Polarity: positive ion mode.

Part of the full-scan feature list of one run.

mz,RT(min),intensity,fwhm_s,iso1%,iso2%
348.075,0.95,6.7e2,3,-,-
276.125,0.95,4.1e2,2,-,-
127.042,0.95,2.4e2,3,6,-
277.113,0.95,1.3e2,3,-,-
163.062,0.95,7.8e1,3,-,-
783.216,0.95,6.9e1,2,-,-
696.236,0.95,5.4e1,3,53,-
112.054,0.95,4.3e1,3,-,-
383.087,0.96,4.3e2,3,19,6
484.120,0.96,1.4e2,2,-,-
738.166,0.96,1.3e2,4,59,-
514.136,0.96,7.3e1,2,-,-
364.069,0.96,4.6e1,2,-,-
396.043,0.96,6.8e1,4,-,-
265.021,0.97,4.5e1,5,-,-
837.154,0.97,4.4e1,4,-,-
859.134,0.98,4.7e1,3,-,-
460.213,1.01,6.3e1,4,-,-
118.089,1.01,9.3e1,6,-,-
118.088,1.29,1.4e2,4,7,-
348.074,1.30,6.8e2,3,-,-
484.124,1.30,1.3e2,2,-,-
277.039,1.30,6.2e1,4,-,-
349.084,1.31,7.5e1,3,-,-
161.096,1.31,6.4e1,3,-,-
185.011,1.33,5.9e1,3,-,-
133.035,1.41,8.1e1,4,-,-
150.062,1.42,1.3e2,4,-,-
169.018,1.46,9.6e1,5,-,-
125.026,1.47,5.8e1,3,-,-
141.019,1.47,4.2e1,3,-,-
169.014,1.48,1.7e2,5,-,-
242.996,1.48,1.1e2,3,-,-
113.026,1.48,5.2e1,3,-,-
337.096,1.49,1.6e2,3,-,-
157.019,1.49,5.3e1,4,-,-
409.025,1.49,5.0e1,5,-,-
393.990,1.50,2.3e2,4,18,-
129.020,1.50,2.2e2,4,-,-
437.981,1.50,2.1e2,3,-,-
438.990,1.50,2.1e2,3,21,30
139.005,1.50,2.0e2,3,-,-
111.011,1.50,8.4e1,3,-,-
157.014,1.50,6.7e1,3,-,-
322.090,1.50,5.6e1,7,-,-
165.057,1.67,2.1e2,8,14,-
141.962,1.67,6.0e1,21,-,-
123.046,1.69,2.1e2,9,12,-
158.966,1.75,4.6e1,12,-,-
322.092,1.81,1.2e2,7,30,-
330.067,1.82,6.0e1,3,-,-
113.038,1.84,6.2e1,3,-,-
136.079,1.87,1.9e2,4,14,-
147.045,1.87,8.3e1,3,-,-
183.089,1.87,8.1e1,4,-,-
484.128,1.87,7.5e1,6,-,-
182.081,1.88,5.5e2,3,-,-
165.055,1.88,3.5e2,3,-,-
307.085,1.88,3.3e2,4,26,-
613.172,1.88,3.0e2,2,-,-
123.047,1.88,7.8e1,3,-,-
101.025,1.89,1.2e2,3,-,-
355.081,1.89,6.4e1,3,-,-
166.062,1.89,4.6e1,3,-,-
289.980,1.89,4.1e1,3,-,-
119.051,1.89,4.0e1,4,-,-
348.077,1.95,2.0e2,2,-,-
132.102,1.96,4.4e2,3,-,-
269.113,1.98,2.0e2,3,-,-
136.064,1.98,1.8e2,2,-,-
268.103,1.99,1.0e3,2,-,-
141.961,2.00,4.6e1,8,-,-
152.059,2.04,9.7e1,3,-,-
334.167,2.12,5.0e1,2,-,-
158.965,2.21,7.4e1,12,-,-
113.967,2.21,4.5e1,17,-,-
130.971,2.27,4.7e1,5,-,-
141.963,2.27,4.5e1,22,-,-
158.967,2.33,6.5e1,5,-,-
113.970,2.33,4.4e1,8,-,-
158.966,2.44,6.9e1,6,-,-
120.078,2.55,6.6e2,2,-,-
167.095,2.55,1.6e2,3,-,-
121.088,2.55,1.0e2,3,-,-
131.052,2.55,6.4e1,4,-,-
149.064,2.56,4.3e1,4,-,-
220.122,2.71,2.6e2,2,17,-
308.094,2.71,5.4e1,3,-,-
404.155,2.71,5.4e1,3,-,-
404.161,2.77,5.6e1,3,-,-
141.963,2.79,4.1e1,12,-,-
130.971,2.82,4.5e1,37,-,-
203.144,2.86,4.7e1,3,-,-
474.181,2.92,2.5e2,3,29,-
235.150,3.10,5.3e1,2,-,-
448.200,3.14,3.0e2,3,21,-
128.955,3.18,4.4e1,43,-,-
188.070,3.20,5.5e2,2,-,-
205.100,3.20,2.6e2,3,-,-
189.077,3.20,1.0e2,3,-,-
561.244,3.26,9.3e1,3,-,-
158.965,3.27,8.1e1,55,-,-
130.971,3.32,4.3e1,11,-,-
113.967,3.38,5.0e1,82,-,-
158.964,3.43,7.7e1,39,-,-
1215.226,3.59,4.2e1,2,-,-
581.153,3.60,3.3e3,3,30,8
563.151,3.60,7.4e1,2,-,-
608.109,3.60,5.0e1,2,-,-
579.141,3.60,4.4e1,4,-,-
438.202,3.64,6.5e1,3,-,-
130.971,3.64,4.3e1,12,-,-
449.118,3.66,5.8e1,4,-,-
130.968,3.70,4.6e1,3,-,-
408.189,3.76,8.5e1,3,-,-
595.166,3.78,7.0e1,4,-,-
582.161,3.79,2.6e3,3,24,6
1161.309,3.79,2.1e2,3,54,-
1741.461,3.79,1.2e2,2,-,-
607.612,3.79,6.4e1,3,-,-
1216.213,3.79,5.2e1,3,-,-
608.614,3.79,5.2e1,4,63,-
681.081,3.79,4.6e1,4,39,-
580.150,3.80,2.0e2,4,-,-
613.149,3.80,1.5e2,4,32,-
579.145,3.80,1.2e2,4,-,-
1214.222,3.80,8.6e1,2,-,-
608.118,3.80,8.2e1,4,69,-
634.073,3.80,5.7e1,7,-,-
635.081,3.80,4.3e1,5,-,-
406.174,3.82,5.6e1,10,-,-
113.970,3.82,4.2e1,4,-,-
581.153,3.86,3.6e3,4,-,-
408.193,3.86,7.0e1,4,-,-
245.191,3.86,8.8e1,2,-,-
565.158,3.88,2.4e3,3,30,-
547.144,3.89,5.2e1,4,-,-
385.137,3.91,4.3e1,3,-,-
665.093,3.92,1.0e2,3,-,-
1275.237,3.92,6.7e1,3,63,-
612.172,3.92,2.0e3,3,29,-
664.079,3.92,1.6e2,3,-,-
610.161,3.92,1.6e2,3,-,-
643.167,3.92,1.1e2,4,-,-
450.116,3.92,5.0e1,2,-,-
609.151,3.93,7.0e1,3,-,-
515.156,3.93,6.4e1,5,-,-
727.214,3.97,5.2e1,3,-,-
595.173,4.01,6.3e1,3,-,-
158.967,4.03,6.9e1,4,-,-
547.153,4.05,1.6e2,4,-,-
245.190,4.05,8.6e1,4,-,-
1182.230,4.05,8.1e1,2,-,-
1693.470,4.05,6.8e1,3,-,-
618.071,4.05,5.4e1,3,-,-
619.089,4.05,4.3e1,3,-,-
566.164,4.06,2.4e3,3,24,5
1129.318,4.06,1.2e2,3,-,-
957.151,4.07,7.0e1,2,-,-
341.088,4.08,1.1e2,4,-,-
956.142,4.08,6.6e1,3,-,-
1069.123,4.08,4.6e1,3,-,-
340.078,4.08,4.9e2,3,-,-
434.030,4.08,6.7e1,3,-,-
611.169,4.09,1.2e2,4,30,9
437.998,4.09,8.2e1,3,-,-
450.116,4.11,4.1e2,3,23,-
431.105,4.11,4.2e1,3,-,-
448.109,4.12,5.8e1,3,-,-
773.196,4.14,8.6e1,3,-,-
565.158,4.15,3.2e3,4,30,8
611.175,4.17,5.0e1,16,-,-
130.971,4.24,5.6e1,27,-,-
235.176,4.25,1.0e3,2,-,-
236.188,4.25,2.6e2,3,-,-
595.167,4.28,4.7e3,4,31,8
1242.263,4.28,6.8e1,3,-,-
617.153,4.28,4.8e1,4,32,-
648.089,4.29,1.4e2,4,67,-
433.120,4.29,1.3e2,4,-,-
480.231,4.34,2.7e2,3,-,-
113.966,4.36,4.7e1,11,-,-
565.161,4.38,8.6e1,3,-,-
757.207,4.39,3.9e3,4,35,10
179.075,4.39,6.7e1,3,-,-
811.127,4.39,5.2e1,3,-,-
756.209,4.39,4.1e1,4,-,-
841.135,4.41,4.1e1,3,-,-
625.179,4.41,4.8e3,4,32,8
787.219,4.41,4.3e3,3,35,11
628.209,4.41,9.4e1,4,-,-
678.098,4.41,7.9e1,4,-,-
819.206,4.41,6.4e1,5,-,-
647.170,4.41,4.6e1,2,-,-
482.247,4.42,2.5e2,4,22,-
463.131,4.42,7.6e1,3,-,-
679.104,4.42,5.7e1,3,-,-
535.153,4.44,2.5e2,3,26,-
480.229,4.47,2.4e2,4,25,-
684.150,4.52,8.0e1,4,-,-
801.226,4.52,4.2e1,4,-,-
595.177,4.53,1.1e2,8,-,-
434.117,4.56,4.9e1,3,-,-
339.077,4.63,2.5e2,5,-,-
520.202,4.64,6.4e1,4,-,-
323.132,4.64,4.4e1,3,-,-
503.200,4.65,2.9e2,3,30,-
358.146,4.65,5.5e1,3,-,-
757.206,4.66,2.5e2,3,-,-
787.219,4.67,1.1e2,3,40,-
147.046,4.68,1.4e2,2,-,-
463.132,4.71,1.5e2,3,-,-
449.116,4.73,2.2e2,4,25,-
339.081,4.74,1.1e2,4,-,-
479.127,4.76,8.0e1,3,-,-
128.956,4.76,4.2e1,32,-,-
111.020,4.79,4.2e1,25,-,-
801.234,4.85,4.4e3,4,37,11
855.145,4.85,4.4e1,3,-,-
741.209,4.85,1.5e3,4,40,12
493.141,4.86,4.0e2,4,21,-
825.146,4.86,6.3e1,4,-,-
771.222,4.87,4.9e3,4,36,10
331.087,4.87,3.8e2,4,-,-
655.193,4.91,2.3e2,4,-,-
515.160,4.95,1.2e2,4,24,-
182.195,4.98,6.4e1,3,-,-
671.199,5.00,5.1e1,4,31,-
639.197,5.03,8.2e2,4,29,11
347.083,5.08,4.5e1,4,-,-
577.160,5.09,2.5e2,4,-,-
625.183,5.11,2.0e2,3,-,-
741.216,5.12,1.8e2,4,40,-
317.037,5.12,4.4e1,3,-,-
801.233,5.15,8.0e1,4,50,-
771.223,5.16,2.0e2,6,44,-
353.094,5.22,2.0e2,7,22,-
859.202,5.25,1.5e2,3,38,-
985.272,5.29,6.2e2,3,51,17
588.087,5.29,6.8e1,3,-,-
493.130,5.29,3.5e3,4,-,-
494.140,5.29,1.1e3,4,26,-
1039.182,5.29,7.1e1,4,64,-
331.086,5.29,6.4e1,3,-,-
592.054,5.29,5.7e1,5,-,-
130.967,5.29,5.2e1,6,-,-
331.091,5.31,5.8e1,6,-,-
463.133,5.32,2.0e2,2,27,-
214.183,5.32,6.4e1,3,-,-
128.956,5.38,4.5e1,15,-,-
130.971,5.40,4.9e1,4,-,-
111.021,5.45,4.4e1,37,-,-
130.969,5.50,5.2e1,10,-,-
331.088,5.51,4.1e1,5,-,-
493.142,5.51,2.7e2,4,-,-
832.242,5.51,1.1e2,4,44,-
113.967,5.51,5.2e1,65,-,-
745.209,5.51,5.2e1,4,-,-
719.226,5.52,4.6e2,4,37,11
689.214,5.52,3.3e2,4,42,13
515.158,5.52,1.2e2,3,32,-
754.279,5.52,6.0e1,5,-,-
113.966,5.62,5.2e1,18,-,-
659.208,5.62,4.2e1,3,46,-
801.232,5.66,1.3e2,3,-,-
689.214,5.71,4.3e2,4,36,-
411.041,5.76,2.5e2,4,-,-
579.139,5.78,4.7e1,6,-,-
128.955,5.82,4.8e1,23,-,-
113.967,5.83,5.9e1,12,-,-
557.175,5.84,1.2e2,4,32,-
141.963,5.85,4.4e1,11,-,-
237.962,5.89,4.1e1,4,-,-
130.969,5.98,6.2e1,29,-,-
128.956,6.02,5.2e1,9,-,-
699.196,6.03,8.4e1,4,-,-
689.217,6.11,6.7e1,5,42,-
128.953,6.11,4.6e1,6,-,-
689.210,6.12,7.4e1,6,-,-
130.968,6.19,5.6e1,8,-,-
761.235,6.38,6.9e2,5,39,11
557.171,6.38,3.4e2,5,31,-
796.277,6.38,1.4e2,4,43,-
873.191,6.39,6.9e1,5,-,-
186.962,6.40,4.8e1,8,-,-
141.961,6.40,4.2e1,26,-,-
186.959,6.52,4.6e1,4,-,-
141.964,6.59,4.2e1,7,-,-
186.962,6.62,4.4e1,4,-,-
141.965,6.68,4.3e1,4,-,-
141.961,6.71,4.7e1,7,-,-
130.969,6.73,6.0e1,38,-,-
186.964,6.74,4.4e1,8,-,-
186.961,6.78,4.4e1,3,-,-
186.957,6.84,5.0e1,4,-,-
186.962,6.91,5.0e1,7,-,-
128.955,6.97,5.1e1,49,-,-
141.963,7.03,4.9e1,20,-,-
331.087,7.05,2.6e2,6,-,-
130.970,7.05,6.2e1,57,-,-
128.953,7.07,4.5e1,7,-,-
527.164,7.09,1.2e2,6,34,-
351.223,7.13,1.3e2,6,-,-
364.141,7.13,1.3e2,6,-,-
710.378,7.13,1.2e2,4,-,-
383.159,7.13,4.8e1,8,-,-
713.393,7.13,4.7e1,4,-,-
149.138,7.13,4.3e1,5,-,-
275.204,7.14,3.3e2,5,-,-
293.216,7.14,2.1e2,6,20,-
351.219,7.15,1.3e2,4,-,-
195.139,7.15,8.7e1,5,10,-
711.391,7.15,7.5e1,4,-,-
186.958,7.21,4.3e1,7,-,-
128.954,7.22,4.8e1,7,-,-
113.967,7.26,6.4e1,115,-,-
186.962,7.37,4.5e1,42,-,-
128.956,7.43,6.0e1,38,-,-
141.964,7.43,5.0e1,7,10,-
128.953,7.46,4.6e1,11,-,-
714.402,7.55,8.2e1,5,-,-
307.094,7.55,6.7e1,7,-,-
295.232,7.56,1.6e2,5,23,-
195.141,7.56,1.1e2,6,19,-
277.222,7.56,9.6e1,5,-,-
353.239,7.56,7.8e1,4,36,-
366.154,7.56,5.4e1,5,-,-
307.088,7.56,4.6e1,7,-,-
266.069,7.59,4.2e1,3,-,-
598.320,7.65,6.9e1,4,-,-
161.134,7.66,1.9e2,6,15,-
482.240,7.66,1.3e2,5,49,-
197.157,7.66,7.8e1,6,-,-
238.071,7.66,7.6e1,8,25,-
483.243,7.66,5.8e1,6,-,-
180.150,7.66,4.1e1,3,-,-
269.092,7.67,7.5e1,4,-,-
271.090,7.67,4.3e1,8,-,-
128.953,7.73,4.2e1,3,-,-
130.971,7.75,6.5e1,8,-,-
186.961,7.81,5.3e1,15,-,-
141.964,7.82,4.7e1,21,-,-
128.954,7.86,5.9e1,33,-,-
567.321,7.89,6.7e1,8,-,-
549.311,7.90,1.5e2,9,31,-
638.239,7.90,5.3e1,4,-,-
141.961,7.92,4.2e1,6,-,-
141.965,7.97,4.4e1,7,-,-
141.961,8.13,5.3e1,5,-,-
186.960,8.23,5.0e1,7,-,-
158.965,8.27,1.4e2,314,-,-
130.969,8.33,6.6e1,41,-,-
113.965,8.33,4.6e1,5,-,-
186.961,8.36,5.2e1,17,-,-
141.964,8.39,4.5e1,11,-,-
141.959,8.43,4.7e1,5,-,-
128.953,8.47,4.6e1,4,-,-
112.018,8.47,4.5e1,21,-,-
128.956,8.48,5.4e1,9,-,-
113.966,8.58,5.9e1,15,-,-
141.963,8.60,4.8e1,4,-,-
186.962,8.72,4.8e1,12,-,-
113.967,8.74,5.5e1,79,-,-
130.969,8.76,5.5e1,25,-,-
128.954,8.81,5.3e1,17,-,-
141.963,8.89,4.7e1,20,-,-
128.955,8.91,5.4e1,6,13,-
186.961,8.91,4.7e1,6,-,-
387.186,9.01,3.5e2,16,27,-
432.248,9.01,9.1e1,10,32,-
105.071,9.03,4.5e1,13,-,-
409.168,9.06,5.7e1,14,-,-
418.229,9.08,9.1e1,9,-,-
128.956,9.12,5.9e1,7,7,-
141.963,9.17,4.9e1,15,-,-
130.969,9.18,5.3e1,17,-,-
418.233,9.20,7.1e1,8,-,-
418.225,9.21,6.2e1,6,-,-
128.953,9.27,4.2e1,7,-,-
141.966,9.34,4.6e1,4,-,-
186.962,9.37,5.1e1,16,-,-
128.956,9.39,4.7e1,5,-,-
141.962,9.50,4.2e1,9,-,-
128.956,9.51,4.6e1,8,-,-
130.970,9.54,5.1e1,32,-,-
158.963,9.57,1.1e2,6,-,-
186.963,9.58,4.4e1,11,-,-
141.967,9.61,4.2e1,4,-,-
128.955,9.69,4.3e1,21,-,-
141.964,9.83,5.6e1,32,-,-
128.956,10.05,4.7e1,10,-,-
130.970,10.13,4.7e1,39,-,-
353.277,10.20,6.7e1,12,32,-
113.967,10.22,5.6e1,51,-,-
353.281,10.26,5.2e1,3,-,-
476.284,10.30,5.6e1,8,-,-
519.327,10.34,7.0e1,7,-,-
186.963,10.38,4.0e1,20,-,-
694.401,10.44,4.9e1,3,-,-
699.367,10.44,4.7e1,8,-,-
